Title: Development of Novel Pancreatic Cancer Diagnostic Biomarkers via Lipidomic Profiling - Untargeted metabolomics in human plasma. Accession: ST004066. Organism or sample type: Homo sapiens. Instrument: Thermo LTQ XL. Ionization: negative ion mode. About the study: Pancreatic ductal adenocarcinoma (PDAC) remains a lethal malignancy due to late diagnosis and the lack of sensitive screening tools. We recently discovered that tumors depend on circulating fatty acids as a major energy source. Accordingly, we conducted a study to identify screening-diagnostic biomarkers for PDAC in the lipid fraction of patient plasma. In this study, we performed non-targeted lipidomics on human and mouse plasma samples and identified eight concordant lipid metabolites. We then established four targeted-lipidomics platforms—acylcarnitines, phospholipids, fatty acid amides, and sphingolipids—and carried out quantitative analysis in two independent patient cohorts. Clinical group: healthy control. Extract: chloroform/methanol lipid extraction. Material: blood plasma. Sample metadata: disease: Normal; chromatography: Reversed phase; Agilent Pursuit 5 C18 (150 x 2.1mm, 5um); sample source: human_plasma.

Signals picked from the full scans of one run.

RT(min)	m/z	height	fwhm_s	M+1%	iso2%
6.25	643.6	2.1e4	3	-	-
6.32	813.5	1.7e4	6	-	-
6.33	745.5	2.4e5	7	46	11
6.39	554.5	3.0e4	6	-	-
6.47	316.9	2.6e4	16	-	-
6.47	157.0	1.9e4	18	-	-
6.48	249.0	6.4e4	17	-	-
6.48	138.0	2.2e4	62	-	-
6.48	229.2	1.5e4	13	-	-
6.50	103.0	3.3e4	18	-	-
6.50	130.0	1.5e4	7	-	-
6.52	580.5	2.4e4	5	-	-
6.52	239.1	1.4e4	34	-	-
6.56	733.5	8.0e4	8	42	-
6.56	774.5	3.4e4	9	44	-
6.65	800.5	4.0e4	6	47	-
6.73	824.5	1.4e5	7	48	-
6.73	250.1	6.8e4	44	-	-
6.73	129.0	2.2e4	12	-	-
6.73	111.0	1.6e4	10	-	-
6.74	103.0	2.5e4	6	-	-
6.74	127.0	1.1e4	3	-	-
6.76	155.0	3.2e4	44	-	-
6.77	251.1	1.1e4	5	-	-
6.78	233.2	1.2e4	64	-	-
6.84	800.5	4.0e4	6	46	-
6.84	826.6	3.5e4	7	54	-
6.92	747.6	3.6e5	8	44	10
6.92	145.8	8.6e3	10	-	-
7.04	850.6	1.1e5	9	50	14
7.08	762.5	2.3e4	6	47	-
7.10	773.6	2.6e4	7	41	-
7.11	776.5	2.9e4	6	47	-
7.11	239.1	9.2e3	16	-	-
7.18	826.6	1.4e5	8	49	13
7.19	582.5	2.3e4	7	-	-
7.22	251.1	8.3e3	4	-	-
7.26	852.6	1.5e4	10	-	-
7.26	749.6	8.1e3	3	-	-
7.28	802.6	1.6e5	14	-	-
7.36	803.6	7.4e4	13	27	-
7.37	129.0	2.9e4	24	-	-
7.37	127.0	1.0e4	18	-	-
7.39	103.0	3.6e4	18	-	-
7.39	111.0	1.5e4	29	-	-
7.40	201.1	8.7e3	8	-	-
7.43	145.8	9.7e3	21	-	-
7.46	746.5	1.5e4	6	-	-
7.46	251.1	9.5e3	10	-	-
7.48	239.1	1.0e4	15	-	-
7.48	159.1	9.8e3	28	-	-
7.51	187.1	1.1e4	36	-	-
7.53	316.9	9.7e3	6	-	-
7.54	249.0	2.1e4	13	-	-
7.57	810.6	1.0e4	3	-	-
7.59	852.6	2.7e4	7	54	-
7.60	828.6	6.5e4	20	51	-
7.65	722.5	2.0e5	5	45	10
7.65	764.5	2.9e4	3	-	-
7.68	495.3	5.9e4	13	-	-
7.68	127.0	4.1e4	6	-	-
7.68	395.4	2.8e4	10	-	-
7.68	423.4	2.2e4	9	-	-
7.68	271.2	1.9e4	5	-	-
7.74	113.0	1.8e6	9	2	-
7.74	748.5	2.5e5	9	45	11
7.76	344.0	2.2e4	8	-	-
7.77	130.0	4.0e4	6	-	-
7.77	145.7	2.0e4	4	-	-
7.79	698.5	1.3e5	5	46	-
7.79	157.0	4.1e4	7	-	-
7.79	724.5	3.1e4	4	-	-
7.79	381.4	2.5e4	10	-	-
7.79	139.0	2.0e4	3	-	-
7.80	181.0	5.3e4	12	-	-
7.80	469.3	4.1e4	11	-	-
7.80	249.0	3.9e4	8	-	-
7.80	293.2	2.2e4	3	-	-
7.81	91.0	2.8e4	12	-	-
7.85	812.6	1.9e4	5	-	-
7.86	816.6	1.5e4	4	-	-
7.90	775.6	8.4e4	6	44	-
7.90	838.6	1.1e4	4	-	-
7.90	115.1	1.0e4	32	-	-
7.93	778.6	2.4e4	7	43	-
7.97	878.6	3.6e4	8	50	-
8.04	748.5	8.2e3	3	-	-
8.09	804.6	1.6e5	11	47	12
8.09	103.0	3.4e4	38	-	-
8.21	854.6	7.5e4	9	51	14
8.23	251.1	9.0e3	24	-	-
8.24	766.5	1.2e4	5	-	-
8.27	159.0	1.4e4	18	-	-
8.29	233.2	1.2e4	64	-	-
8.29	344.0	8.5e3	11	-	-
8.35	145.7	8.1e3	9	-	-
8.36	831.6	6.7e4	16	-	-
8.43	742.5	8.3e3	3	-	-
8.46	830.6	1.3e5	17	-	-
8.46	832.6	1.9e4	14	-	-
